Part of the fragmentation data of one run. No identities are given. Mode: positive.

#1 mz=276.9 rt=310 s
98.1 [59%]; 134.9 [57%]; 144.0 [54%]; 153.0 [84%]; 185.9 [64%]; 188.9 [55%]; 194.9 [73%]; 198.9 [69%]; 212.9 [65%]; 216.9 [62%]; 232.9 [57%]; 235.0 [100%]; 237.9 [69%]; 240.9 [57%]

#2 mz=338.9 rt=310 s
228.5 [53%]; 241.4 [53%]; 242.9 [100%]; 254.9 [53%]; 257.0 [50%]; 260.9 [50%]; 268.4 [48%]; 291.0 [52%]; 292.9 [50%]; 295.1 [49%]; 296.9 [59%]; 298.5 [48%]; 301.2 [47%]; 334.9 [62%]

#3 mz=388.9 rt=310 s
213.0 [57%]; 224.9 [53%]; 247.9 [64%]; 250.9 [53%]; 257.4 [70%]; 282.9 [65%]; 311.9 [69%]; 320.9 [61%]; 334.9 [55%]; 336.9 [63%]; 340.4 [64%]; 348.4 [62%]; 370.9 [100%]; 387.2 [58%]

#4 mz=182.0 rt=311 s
98.0 [39%]; 98.5 [38%]; 113.0 [33%]; 116.0 [34%]; 116.9 [37%]; 121.0 [46%]; 123.0 [100%]; 131.3 [41%]; 136.9 [44%]; 139.0 [35%]; 141.0 [56%]; 143.0 [34%]; 153.0 [44%]; 159.0 [96%]

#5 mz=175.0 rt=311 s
116.9 [56%]; 121.0 [50%]; 122.9 [73%]; 134.0 [63%]; 134.9 [50%]; 139.0 [100%]; 141.0 [90%]; 153.0 [50%]; 157.0 [50%]; 158.0 [45%]; 159.0 [49%]; 164.0 [55%]; 171.0 [70%]; 175.0 [86%]

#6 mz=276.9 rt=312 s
133.0 [47%]; 134.9 [83%]; 151.1 [46%]; 153.0 [100%]; 158.9 [48%]; 187.9 [50%]; 194.9 [51%]; 194.9 [74%]; 198.9 [48%]; 212.9 [50%]; 212.9 [82%]; 231.9 [51%]; 235.0 [58%]; 262.4 [49%]

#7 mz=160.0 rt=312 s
91.0 [43%]; 98.0 [36%]; 101.9 [100%]; 102.9 [45%]; 123.0 [38%]; 127.0 [33%]; 129.1 [21%]; 134.9 [15%]; 134.9 [38%]; 137.0 [32%]; 141.0 [36%]; 145.1 [59%]; 146.1 [44%]; 147.1 [41%]

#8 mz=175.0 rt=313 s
104.9 [48%]; 117.0 [58%]; 120.9 [56%]; 125.0 [52%]; 125.9 [51%]; 134.0 [52%]; 134.9 [53%]; 139.0 [93%]; 153.0 [89%]; 157.0 [59%]; 158.0 [63%]; 158.6 [59%]; 163.0 [77%]; 175.0 [100%]

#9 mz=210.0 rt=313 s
98.0 [59%]; 107.0 [41%]; 116.0 [61%]; 116.9 [55%]; 121.0 [39%]; 134.0 [71%]; 134.5 [42%]; 143.0 [100%]; 146.5 [49%]; 159.0 [96%]; 161.0 [48%]; 173.5 [45%]; 177.0 [100%]; 194.9 [64%]

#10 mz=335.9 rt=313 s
232.4 [56%]; 254.9 [52%]; 258.9 [73%]; 266.9 [57%]; 274.9 [73%]; 276.9 [100%]; 277.9 [61%]; 286.9 [54%]; 289.4 [59%]; 292.9 [53%]; 294.9 [62%]; 297.9 [58%]; 310.9 [72%]; 312.9 [64%]

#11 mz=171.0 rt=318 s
89.0 [54%]; 116.0 [58%]; 116.9 [100%]; 118.6 [36%]; 118.9 [50%]; 120.9 [40%]; 134.9 [96%]; 135.9 [35%]; 143.0 [43%]; 152.9 [55%]; 155.0 [16%]; 155.0 [35%]; 164.0 [60%]; 169.0 [54%]

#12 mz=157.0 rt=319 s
88.9 [19%]; 106.0 [17%]; 107.0 [49%]; 114.0 [18%]; 116.0 [32%]; 116.9 [17%]; 118.5 [19%]; 119.5 [20%]; 125.0 [19%]; 134.0 [100%]; 135.0 [22%]; 141.2 [18%]; 143.0 [62%]; 152.9 [18%]

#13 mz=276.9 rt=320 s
100.0 [58%]; 134.9 [100%]; 152.9 [60%]; 180.9 [96%]; 195.9 [57%]; 203.9 [60%]; 204.9 [51%]; 216.9 [75%]; 231.9 [54%]; 240.9 [50%]; 248.9 [51%]; 249.2 [52%]; 260.9 [63%]; 271.9 [57%]

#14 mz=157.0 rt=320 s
98.0 [100%]; 107.0 [35%]; 116.0 [52%]; 116.5 [50%]; 116.9 [91%]; 117.5 [50%]; 120.9 [44%]; 124.0 [38%]; 125.0 [46%]; 132.6 [37%]; 134.5 [44%]; 138.9 [50%]; 139.0 [43%]; 143.0 [51%]

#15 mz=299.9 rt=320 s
159.9 [33%]; 189.1 [41%]; 190.4 [48%]; 194.9 [37%]; 214.4 [38%]; 216.9 [37%]; 230.9 [57%]; 231.9 [32%]; 242.4 [34%]; 250.9 [39%]; 255.9 [34%]; 260.9 [44%]; 279.9 [38%]; 299.9 [100%]

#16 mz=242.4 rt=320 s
98.1 [44%]; 101.9 [79%]; 117.9 [44%]; 134.9 [43%]; 161.0 [53%]; 182.9 [43%]; 184.0 [47%]; 185.9 [50%]; 191.5 [61%]; 194.4 [47%]; 195.4 [51%]; 208.0 [44%]; 208.9 [40%]; 239.9 [100%]

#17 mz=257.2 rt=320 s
115.0 [31%]; 149.1 [34%]; 198.9 [34%]; 199.9 [33%]; 201.0 [36%]; 216.9 [33%]; 219.5 [33%]; 231.9 [33%]; 234.9 [59%]; 235.0 [31%]; 236.9 [100%]; 240.9 [37%]; 253.0 [78%]; 255.0 [73%]

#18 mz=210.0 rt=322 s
116.0 [44%]; 116.0 [38%]; 122.9 [100%]; 125.0 [41%]; 134.0 [53%]; 141.0 [53%]; 143.0 [39%]; 144.4 [36%]; 153.0 [49%]; 159.0 [75%]; 162.0 [35%]; 171.0 [34%]; 175.0 [59%]; 179.9 [37%]

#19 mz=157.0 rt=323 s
98.0 [100%]; 116.9 [35%]; 117.0 [54%]; 118.9 [36%]; 120.9 [44%]; 125.0 [53%]; 125.5 [47%]; 134.0 [98%]; 134.5 [46%]; 134.9 [42%]; 139.0 [81%]; 153.0 [47%]; 154.0 [56%]; 157.0 [39%]

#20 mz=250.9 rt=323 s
118.0 [89%]; 135.9 [60%]; 162.0 [53%]; 173.9 [52%]; 186.9 [53%]; 187.9 [47%]; 191.9 [51%]; 192.9 [53%]; 200.9 [100%]; 203.9 [55%]; 216.9 [69%]; 217.9 [55%]; 223.9 [49%]; 224.9 [56%]

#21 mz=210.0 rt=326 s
89.0 [83%]; 98.0 [43%]; 116.0 [64%]; 123.0 [100%]; 125.0 [56%]; 134.9 [35%]; 141.0 [65%]; 142.0 [57%]; 143.0 [59%]; 159.0 [57%]; 164.0 [35%]; 176.9 [35%]; 185.5 [41%]; 195.0 [37%]

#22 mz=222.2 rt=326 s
102.0 [23%]; 116.9 [21%]; 123.0 [47%]; 134.9 [29%]; 137.9 [17%]; 141.0 [23%]; 142.0 [19%]; 153.0 [21%]; 157.0 [20%]; 160.9 [20%]; 169.0 [21%]; 171.0 [23%]; 177.0 [100%]; 194.9 [19%]

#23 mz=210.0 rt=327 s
103.0 [42%]; 122.9 [62%]; 125.0 [52%]; 134.0 [100%]; 138.4 [47%]; 141.0 [64%]; 143.5 [48%]; 144.0 [52%]; 159.0 [72%]; 166.9 [48%]; 171.0 [42%]; 173.0 [47%]; 177.0 [67%]; 194.9 [70%]

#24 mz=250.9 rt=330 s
98.0 [49%]; 101.9 [45%]; 109.1 [42%]; 152.0 [46%]; 183.9 [56%]; 200.9 [100%]; 201.5 [44%]; 205.4 [45%]; 221.9 [54%]; 230.9 [46%]; 231.9 [43%]; 234.9 [79%]; 239.9 [44%]; 249.0 [44%]

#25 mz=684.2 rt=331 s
498.2 [10%]; 519.1 [13%]; 521.1 [49%]; 522.2 [14%]; 539.1 [11%]; 549.1 [11%]; 594.2 [26%]; 595.2 [20%]; 626.2 [10%]; 638.2 [27%]; 639.2 [15%]; 656.2 [100%]; 657.2 [24%]; 658.2 [10%]

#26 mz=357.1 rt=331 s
233.9 [51%]; 251.9 [54%]; 262.9 [53%]; 270.3 [52%]; 286.9 [59%]; 291.9 [56%]; 298.4 [51%]; 299.9 [59%]; 300.4 [55%]; 310.6 [56%]; 316.5 [54%]; 336.6 [100%]; 336.9 [52%]; 354.0 [53%]

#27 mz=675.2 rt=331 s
145.0 [7%]; 166.1 [8%]; 397.5 [7%]; 566.0 [7%]; 588.0 [8%]; 614.2 [10%]; 615.2 [10%]; 616.2 [100%]; 617.2 [46%]; 618.2 [10%]; 620.8 [6%]; 633.2 [6%]; 634.2 [8%]; 663.6 [6%]

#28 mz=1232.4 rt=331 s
437.2 [75%]; 483.1 [67%]; 597.2 [81%]; 615.2 [76%]; 615.2 [59%]; 807.6 [52%]; 944.0 [62%]; 1054.7 [100%]; 1121.3 [43%]; 1139.5 [56%]; 1229.4 [71%]; 1230.4 [40%]; 1232.4 [94%]; 1232.5 [46%]

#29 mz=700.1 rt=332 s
120.1 [27%]; 226.1 [28%]; 398.3 [25%]; 537.1 [23%]; 575.7 [32%]; 626.8 [25%]; 654.1 [43%]; 655.1 [37%]; 664.1 [29%]; 672.1 [55%]; 673.1 [100%]; 689.2 [28%]; 690.1 [42%]; 691.2 [34%]

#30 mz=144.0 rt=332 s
104.0 [38%]; 104.0 [46%]; 116.9 [100%]; 117.9 [41%]; 122.0 [40%]; 122.0 [39%]; 132.0 [56%]; 134.0 [59%]; 134.9 [47%]; 139.2 [17%]

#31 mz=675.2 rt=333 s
185.1 [10%]; 213.2 [8%]; 409.2 [17%]; 410.2 [8%]; 497.8 [10%]; 539.5 [9%]; 557.2 [9%]; 567.8 [8%]; 614.2 [12%]; 615.2 [15%]; 616.2 [100%]; 617.2 [38%]; 618.2 [14%]; 640.3 [9%]

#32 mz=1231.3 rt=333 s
307.2 [41%]; 309.2 [31%]; 615.2 [31%]; 617.2 [31%]; 645.2 [26%]; 1049.6 [31%]; 1064.0 [43%]; 1088.8 [28%]; 1091.7 [39%]; 1116.5 [30%]; 1122.6 [46%]; 1126.8 [46%]; 1156.9 [37%]; 1231.4 [100%]

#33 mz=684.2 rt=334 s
133.6 [9%]; 498.2 [13%]; 521.1 [40%]; 522.1 [16%]; 551.2 [9%]; 570.7 [9%]; 594.2 [35%]; 595.2 [23%]; 612.2 [15%]; 626.2 [12%]; 638.2 [22%]; 639.2 [16%]; 656.2 [100%]; 657.2 [33%]

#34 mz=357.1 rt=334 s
194.9 [64%]; 263.4 [65%]; 290.9 [70%]; 293.9 [60%]; 299.9 [67%]; 300.4 [65%]; 308.1 [64%]; 323.1 [65%]; 329.1 [69%]; 336.6 [75%]; 337.1 [99%]; 338.9 [67%]; 345.6 [100%]; 346.1 [65%]

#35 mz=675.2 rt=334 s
227.1 [11%]; 337.1 [10%]; 398.1 [10%]; 437.2 [21%]; 534.8 [11%]; 548.7 [12%]; 561.8 [10%]; 563.8 [11%]; 578.0 [11%]; 615.1 [11%]; 616.2 [100%]; 616.3 [11%]; 617.2 [77%]; 636.2 [10%]

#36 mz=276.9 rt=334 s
119.1 [43%]; 134.9 [100%]; 158.9 [46%]; 161.9 [41%]; 181.0 [51%]; 194.9 [57%]; 197.0 [47%]; 229.4 [41%]; 230.9 [44%]; 231.9 [43%]; 236.9 [51%]; 239.9 [42%]; 240.9 [44%]; 246.1 [45%]

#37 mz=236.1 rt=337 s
99.0 [19%]; 107.1 [55%]; 111.0 [62%]; 119.1 [31%]; 129.0 [18%]; 135.1 [100%]; 136.1 [33%]; 141.0 [21%]; 141.0 [22%]; 155.0 [40%]; 159.0 [28%]; 173.0 [20%]; 178.1 [17%]; 181.1 [29%]

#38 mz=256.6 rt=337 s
98.0 [11%]; 99.0 [21%]; 105.1 [13%]; 107.1 [54%]; 111.0 [22%]; 119.1 [20%]; 125.0 [14%]; 135.1 [100%]; 136.1 [13%]; 141.0 [19%]; 155.0 [15%]; 156.0 [19%]; 159.0 [24%]; 169.1 [13%]

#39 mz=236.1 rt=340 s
111.0 [100%]; 135.1 [74%]; 140.0 [42%]; 156.9 [43%]; 165.4 [44%]; 178.1 [42%]; 179.1 [42%]; 182.9 [72%]; 183.4 [41%]; 192.9 [42%]; 198.9 [42%]; 204.9 [52%]; 212.9 [57%]; 233.1 [43%]

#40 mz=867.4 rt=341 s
138.1 [10%]; 438.2 [7%]; 453.0 [9%]; 453.2 [100%]; 453.2 [8%]; 454.2 [31%]; 455.2 [30%]; 616.3 [8%]; 652.7 [9%]; 654.1 [7%]; 660.2 [7%]; 741.1 [12%]; 816.7 [7%]; 823.0 [10%]

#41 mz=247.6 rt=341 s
96.0 [24%]; 99.0 [35%]; 107.1 [56%]; 125.1 [24%]; 128.0 [24%]; 133.0 [26%]; 135.1 [100%]; 141.0 [39%]; 155.0 [33%]; 163.1 [24%]; 169.1 [28%]; 191.9 [40%]; 194.9 [34%]; 225.5 [25%]

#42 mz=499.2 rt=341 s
125.0 [70%]; 153.0 [29%]; 185.0 [75%]; 233.0 [44%]; 277.1 [47%]; 278.1 [32%]; 365.1 [64%]; 366.9 [29%]; 401.0 [37%]; 418.9 [33%]; 437.2 [100%]; 439.2 [43%]; 453.2 [42%]; 499.2 [42%]

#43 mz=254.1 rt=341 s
99.0 [59%]; 107.1 [70%]; 113.0 [91%]; 127.0 [68%]; 168.4 [61%]; 174.9 [59%]; 178.0 [63%]; 182.9 [63%]; 201.0 [80%]; 210.9 [59%]; 212.9 [63%]; 216.9 [91%]; 234.9 [82%]; 236.9 [100%]

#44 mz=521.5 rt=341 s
139.0 [43%]; 184.1 [45%]; 395.5 [45%]; 405.9 [50%]; 412.9 [58%]; 431.2 [43%]; 437.2 [99%]; 437.3 [60%]; 438.8 [100%]; 451.5 [46%]; 453.2 [49%]; 460.5 [49%]; 473.5 [62%]; 507.5 [69%]

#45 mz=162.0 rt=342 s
89.0 [100%]; 98.0 [49%]; 106.1 [47%]; 107.0 [47%]; 116.0 [37%]; 116.9 [39%]; 117.1 [52%]; 120.9 [41%]; 125.0 [40%]; 135.1 [99%]; 141.9 [47%]; 143.0 [45%]; 149.1 [44%]; 155.0 [43%]

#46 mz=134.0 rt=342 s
98.0 [9%]; 107.0 [45%]; 116.0 [31%]; 116.9 [47%]; 117.9 [44%]; 120.1 [19%]; 121.1 [100%]; 123.0 [52%]; 125.0 [52%]; 125.5 [9%]; 128.0 [42%]; 134.0 [51%]; 134.1 [38%]; 134.1 [9%]

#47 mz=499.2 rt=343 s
144.0 [39%]; 233.1 [39%]; 308.9 [41%]; 365.1 [90%]; 375.9 [35%]; 414.8 [37%]; 434.5 [36%]; 437.2 [100%]; 438.8 [41%]; 439.2 [33%]; 445.8 [42%]; 453.2 [53%]; 455.8 [35%]; 472.2 [33%]

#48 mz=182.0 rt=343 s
98.0 [58%]; 101.9 [63%]; 125.0 [56%]; 134.0 [59%]; 134.9 [58%]; 136.0 [65%]; 139.0 [66%]; 142.0 [58%]; 143.0 [60%]; 150.0 [54%]; 153.0 [85%]; 155.0 [69%]; 159.0 [63%]; 177.0 [100%]

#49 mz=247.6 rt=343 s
107.1 [40%]; 114.0 [47%]; 129.0 [43%]; 135.1 [100%]; 141.0 [40%]; 164.9 [42%]; 166.9 [43%]; 185.0 [41%]; 191.0 [55%]; 191.9 [41%]; 200.9 [47%]; 202.0 [48%]; 231.0 [50%]; 238.9 [47%]

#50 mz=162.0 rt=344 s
89.0 [45%]; 89.5 [50%]; 98.0 [37%]; 104.0 [71%]; 107.0 [45%]; 116.9 [80%]; 120.0 [37%]; 121.0 [34%]; 121.0 [31%]; 134.0 [41%]; 134.1 [100%]; 134.9 [34%]; 135.1 [35%]; 143.0 [76%]

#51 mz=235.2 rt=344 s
87.0 [55%]; 105.1 [49%]; 121.1 [48%]; 130.0 [51%]; 146.9 [47%]; 185.9 [100%]; 192.9 [48%]; 194.0 [49%]; 200.9 [48%]; 201.9 [52%]; 216.9 [49%]; 230.9 [62%]; 232.9 [49%]; 234.9 [49%]

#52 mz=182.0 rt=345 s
98.0 [50%]; 102.0 [49%]; 105.1 [47%]; 116.9 [69%]; 122.9 [100%]; 134.9 [46%]; 139.0 [51%]; 141.0 [84%]; 148.1 [42%]; 151.0 [42%]; 155.0 [47%]; 159.0 [53%]; 177.0 [88%]; 178.9 [47%]

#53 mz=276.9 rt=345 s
122.5 [48%]; 135.1 [50%]; 155.9 [59%]; 159.0 [49%]; 162.9 [100%]; 171.0 [94%]; 190.4 [52%]; 195.9 [55%]; 213.0 [78%]; 216.9 [82%]; 231.0 [74%]; 231.4 [50%]; 251.9 [55%]; 255.1 [48%]

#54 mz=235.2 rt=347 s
100.0 [50%]; 107.1 [58%]; 116.9 [51%]; 165.0 [68%]; 165.4 [51%]; 166.9 [60%]; 176.9 [53%]; 185.0 [92%]; 193.4 [62%]; 200.9 [100%]; 201.9 [54%]; 205.9 [61%]; 218.9 [63%]; 232.0 [52%]

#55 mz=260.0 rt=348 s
148.1 [20%]; 160.1 [20%]; 177.9 [21%]; 182.9 [32%]; 198.9 [24%]; 198.9 [23%]; 200.9 [41%]; 201.9 [35%]; 212.9 [39%]; 216.9 [30%]; 218.9 [100%]; 234.9 [28%]; 236.9 [60%]; 255.0 [28%]

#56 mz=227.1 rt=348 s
101.9 [71%]; 107.1 [64%]; 114.0 [68%]; 144.0 [100%]; 149.1 [46%]; 154.9 [42%]; 155.0 [89%]; 181.0 [41%]; 181.1 [53%]; 182.9 [43%]; 191.9 [64%]; 194.0 [46%]; 208.0 [44%]; 211.0 [50%]

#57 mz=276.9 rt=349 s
99.0 [43%]; 134.9 [100%]; 145.9 [40%]; 174.9 [41%]; 193.9 [38%]; 194.9 [41%]; 198.9 [43%]; 216.9 [41%]; 218.9 [38%]; 225.0 [38%]; 235.0 [74%]; 243.9 [39%]; 255.1 [36%]; 261.4 [43%]

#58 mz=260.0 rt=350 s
107.1 [21%]; 116.0 [20%]; 121.0 [20%]; 134.0 [26%]; 143.0 [21%]; 173.0 [19%]; 196.0 [20%]; 200.9 [89%]; 203.9 [19%]; 212.9 [20%]; 213.1 [20%]; 218.9 [60%]; 236.9 [100%]; 252.9 [30%]

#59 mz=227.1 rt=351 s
107.1 [58%]; 108.1 [43%]; 123.1 [40%]; 144.0 [59%]; 144.9 [47%]; 162.5 [43%]; 166.0 [42%]; 167.0 [100%]; 176.0 [47%]; 183.4 [52%]; 189.9 [40%]; 200.9 [81%]; 207.9 [47%]; 211.4 [41%]

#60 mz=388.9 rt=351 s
149.0 [100%]; 154.9 [79%]; 206.9 [55%]; 250.9 [56%]; 262.9 [83%]; 269.9 [53%]; 291.6 [53%]; 302.4 [55%]; 305.9 [53%]; 309.0 [56%]; 310.9 [56%]; 332.9 [57%]; 333.9 [66%]; 346.1 [66%]

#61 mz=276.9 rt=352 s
87.5 [53%]; 107.1 [49%]; 134.9 [100%]; 141.0 [42%]; 162.9 [37%]; 181.0 [57%]; 192.0 [39%]; 213.9 [40%]; 230.9 [44%]; 231.0 [36%]; 231.9 [40%]; 234.9 [39%]; 236.0 [39%]; 267.7 [52%]

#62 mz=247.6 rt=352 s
107.1 [77%]; 114.0 [35%]; 123.0 [58%]; 125.0 [50%]; 135.1 [100%]; 136.1 [36%]; 138.4 [36%]; 141.0 [73%]; 144.0 [36%]; 155.0 [35%]; 178.1 [62%]; 190.7 [41%]; 192.9 [35%]; 200.9 [36%]

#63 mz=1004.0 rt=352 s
217.1 [47%]; 393.2 [44%]; 573.0 [24%]; 831.6 [47%]; 836.6 [27%]; 839.7 [27%]; 846.0 [38%]; 850.9 [22%]; 864.7 [24%]; 891.0 [29%]; 900.1 [36%]; 921.7 [29%]; 944.0 [100%]; 945.0 [22%]

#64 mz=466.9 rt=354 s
274.9 [100%]; 327.9 [50%]; 338.9 [50%]; 354.8 [51%]; 355.1 [54%]; 367.9 [56%]; 370.9 [71%]; 375.2 [56%]; 383.9 [55%]; 399.5 [68%]; 403.1 [58%]; 417.1 [58%]; 425.9 [54%]; 447.2 [52%]

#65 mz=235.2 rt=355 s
101.0 [46%]; 152.0 [48%]; 168.9 [50%]; 182.9 [49%]; 190.0 [51%]; 191.9 [48%]; 193.4 [48%]; 200.9 [100%]; 201.9 [48%]; 204.9 [53%]; 213.4 [48%]; 215.0 [53%]; 218.9 [52%]; 235.2 [77%]

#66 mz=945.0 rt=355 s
129.0 [62%]; 214.2 [86%]; 424.4 [100%]; 530.8 [65%]; 597.8 [77%]; 806.0 [68%]; 808.9 [74%]; 813.3 [61%]; 823.6 [77%]; 837.8 [73%]; 842.7 [50%]; 843.0 [65%]; 862.6 [61%]; 945.0 [77%]

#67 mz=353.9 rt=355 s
149.1 [54%]; 212.9 [86%]; 220.9 [95%]; 263.9 [58%]; 273.4 [72%]; 290.9 [58%]; 292.9 [62%]; 295.9 [58%]; 298.9 [65%]; 300.9 [65%]; 306.9 [67%]; 312.9 [100%]; 320.9 [85%]; 338.9 [57%]

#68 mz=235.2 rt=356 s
103.1 [73%]; 139.0 [58%]; 153.0 [47%]; 154.0 [58%]; 168.9 [79%]; 173.0 [48%]; 173.9 [56%]; 178.1 [46%]; 182.9 [100%]; 192.9 [53%]; 194.9 [48%]; 201.9 [61%]; 214.9 [51%]; 218.9 [57%]

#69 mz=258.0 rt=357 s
133.1 [38%]; 158.9 [29%]; 177.9 [34%]; 200.9 [67%]; 202.9 [32%]; 213.0 [37%]; 216.9 [81%]; 218.9 [68%]; 230.9 [33%]; 234.9 [58%]; 237.0 [100%]; 238.1 [31%]; 255.0 [34%]; 258.1 [29%]

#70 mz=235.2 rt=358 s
113.0 [40%]; 117.0 [40%]; 132.9 [41%]; 135.1 [42%]; 154.9 [42%]; 155.0 [42%]; 164.9 [44%]; 192.9 [46%]; 194.5 [55%]; 198.9 [45%]; 200.9 [100%]; 208.0 [50%]; 212.9 [43%]; 216.9 [51%]

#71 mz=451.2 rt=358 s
135.1 [30%]; 267.9 [31%]; 278.0 [29%]; 330.4 [30%]; 352.9 [51%]; 357.9 [24%]; 366.2 [26%]; 368.8 [29%]; 387.1 [24%]; 395.9 [31%]; 404.8 [28%]; 427.9 [30%]; 428.8 [35%]; 451.2 [100%]

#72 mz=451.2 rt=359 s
195.0 [14%]; 290.6 [16%]; 300.9 [12%]; 304.8 [15%]; 318.9 [12%]; 321.2 [12%]; 323.9 [14%]; 325.8 [13%]; 328.9 [14%]; 348.4 [12%]; 348.9 [13%]; 364.1 [13%]; 370.9 [21%]; 451.2 [100%]

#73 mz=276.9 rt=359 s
112.0 [31%]; 120.9 [32%]; 125.0 [31%]; 134.9 [100%]; 136.9 [31%]; 164.9 [33%]; 177.0 [30%]; 181.0 [49%]; 189.0 [30%]; 194.9 [50%]; 195.9 [40%]; 255.0 [32%]; 261.1 [36%]; 263.9 [41%]

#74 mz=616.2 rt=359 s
139.1 [34%]; 160.4 [37%]; 220.9 [43%]; 251.1 [35%]; 263.2 [37%]; 293.2 [34%]; 323.2 [34%]; 437.2 [31%]; 442.5 [37%]; 486.7 [41%]; 546.8 [41%]; 556.2 [35%]; 558.8 [33%]; 616.2 [100%]

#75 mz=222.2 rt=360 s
134.9 [100%]; 140.9 [26%]; 141.0 [44%]; 144.0 [26%]; 151.9 [26%]; 159.0 [83%]; 161.1 [36%]; 171.0 [28%]; 177.0 [34%]; 181.9 [25%]; 182.0 [37%]; 191.9 [36%]; 194.0 [26%]; 200.0 [52%]

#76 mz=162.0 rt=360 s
89.0 [58%]; 106.1 [49%]; 107.0 [50%]; 116.0 [48%]; 116.9 [40%]; 122.0 [50%]; 125.0 [52%]; 130.1 [48%]; 134.0 [61%]; 134.1 [72%]; 134.9 [46%]; 143.0 [54%]; 145.1 [100%]; 152.9 [50%]

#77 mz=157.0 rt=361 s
97.5 [54%]; 101.0 [80%]; 107.0 [58%]; 116.0 [100%]; 116.9 [47%]; 119.0 [64%]; 120.9 [66%]; 125.0 [52%]; 134.0 [52%]; 134.9 [47%]; 135.0 [54%]; 135.5 [48%]; 137.0 [55%]; 157.0 [75%]

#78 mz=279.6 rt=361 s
55.6 [51%]; 129.5 [71%]; 134.9 [54%]; 161.0 [55%]; 164.9 [55%]; 166.5 [62%]; 179.9 [49%]; 198.9 [97%]; 204.9 [55%]; 211.0 [51%]; 227.0 [53%]; 236.9 [100%]; 270.4 [59%]; 276.9 [59%]

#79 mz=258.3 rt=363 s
121.1 [29%]; 135.1 [29%]; 194.9 [36%]; 198.9 [43%]; 200.9 [82%]; 215.9 [32%]; 218.9 [86%]; 230.9 [29%]; 234.9 [44%]; 237.0 [100%]; 237.0 [29%]; 253.0 [82%]; 255.0 [40%]; 256.3 [39%]

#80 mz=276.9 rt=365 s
107.1 [31%]; 134.9 [100%]; 144.9 [34%]; 153.0 [33%]; 174.0 [31%]; 199.0 [30%]; 200.9 [32%]; 207.0 [33%]; 217.9 [36%]; 223.0 [32%]; 231.0 [48%]; 250.9 [37%]; 260.0 [30%]; 268.9 [34%]

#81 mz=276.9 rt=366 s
120.5 [44%]; 131.0 [46%]; 134.9 [79%]; 138.5 [62%]; 154.0 [49%]; 166.9 [48%]; 185.0 [61%]; 196.9 [100%]; 219.9 [50%]; 234.9 [61%]; 235.0 [85%]; 236.0 [73%]; 237.0 [86%]; 272.9 [49%]

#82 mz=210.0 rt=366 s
98.1 [50%]; 99.9 [63%]; 116.0 [50%]; 116.5 [49%]; 121.0 [66%]; 134.0 [100%]; 134.9 [53%]; 143.0 [46%]; 159.0 [56%]; 165.9 [51%]; 173.0 [48%]; 194.9 [69%]; 196.9 [48%]; 206.9 [59%]

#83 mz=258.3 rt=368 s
153.9 [27%]; 194.9 [23%]; 198.9 [30%]; 200.9 [49%]; 208.9 [23%]; 211.0 [25%]; 212.9 [31%]; 217.0 [22%]; 218.9 [39%]; 233.9 [27%]; 234.9 [33%]; 236.9 [100%]; 241.9 [34%]; 255.0 [26%]

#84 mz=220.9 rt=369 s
104.1 [30%]; 107.1 [29%]; 108.6 [37%]; 116.9 [44%]; 121.0 [40%]; 134.9 [59%]; 137.1 [32%]; 138.1 [30%]; 153.0 [46%]; 159.0 [100%]; 160.1 [32%]; 167.0 [29%]; 171.0 [32%]; 180.9 [28%]

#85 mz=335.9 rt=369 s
198.9 [49%]; 215.9 [45%]; 252.9 [56%]; 259.9 [45%]; 260.9 [80%]; 274.9 [100%]; 276.9 [89%]; 277.9 [51%]; 289.4 [52%]; 292.9 [65%]; 299.9 [73%]; 312.9 [73%]; 314.9 [47%]; 330.9 [50%]

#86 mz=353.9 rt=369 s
147.1 [33%]; 180.9 [35%]; 212.9 [51%]; 230.9 [100%]; 254.0 [40%]; 260.9 [34%]; 266.9 [36%]; 280.9 [34%]; 282.9 [33%]; 288.9 [34%]; 308.9 [48%]; 310.9 [38%]; 311.1 [36%]; 323.4 [37%]

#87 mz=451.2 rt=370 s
247.0 [42%]; 250.9 [51%]; 271.0 [43%]; 325.9 [47%]; 338.9 [47%]; 344.8 [68%]; 352.9 [81%]; 369.1 [65%]; 387.1 [61%]; 397.5 [49%]; 405.2 [100%]; 405.3 [48%]; 406.9 [43%]; 421.1 [45%]

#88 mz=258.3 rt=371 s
98.0 [37%]; 152.9 [40%]; 177.0 [39%]; 198.9 [100%]; 200.9 [70%]; 201.9 [34%]; 216.9 [41%]; 218.2 [34%]; 218.9 [58%]; 230.9 [48%]; 237.0 [53%]; 253.0 [65%]; 254.9 [35%]; 255.0 [62%]

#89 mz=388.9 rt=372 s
149.0 [100%]; 272.8 [71%]; 273.4 [35%]; 285.0 [38%]; 295.9 [44%]; 299.9 [35%]; 304.8 [37%]; 312.9 [40%]; 316.9 [61%]; 319.0 [35%]; 326.9 [35%]; 332.9 [36%]; 334.9 [40%]; 370.9 [40%]

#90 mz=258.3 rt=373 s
102.0 [40%]; 125.0 [54%]; 137.0 [41%]; 167.4 [36%]; 176.4 [41%]; 198.9 [100%]; 199.9 [36%]; 200.9 [68%]; 218.9 [98%]; 231.0 [40%]; 234.9 [60%]; 236.9 [54%]; 241.0 [52%]; 256.3 [35%]

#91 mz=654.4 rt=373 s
166.1 [27%]; 177.1 [26%]; 190.1 [23%]; 221.1 [32%]; 225.1 [26%]; 326.7 [30%]; 348.2 [27%]; 352.8 [24%]; 370.9 [23%]; 437.9 [24%]; 470.9 [28%]; 595.0 [32%]; 618.8 [25%]; 654.4 [100%]

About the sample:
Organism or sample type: Homo sapiens
MS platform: maXis
Preparation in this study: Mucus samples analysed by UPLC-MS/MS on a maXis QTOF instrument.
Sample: material: sinus mucus
Dataset: CF sinusitis samples
Accession: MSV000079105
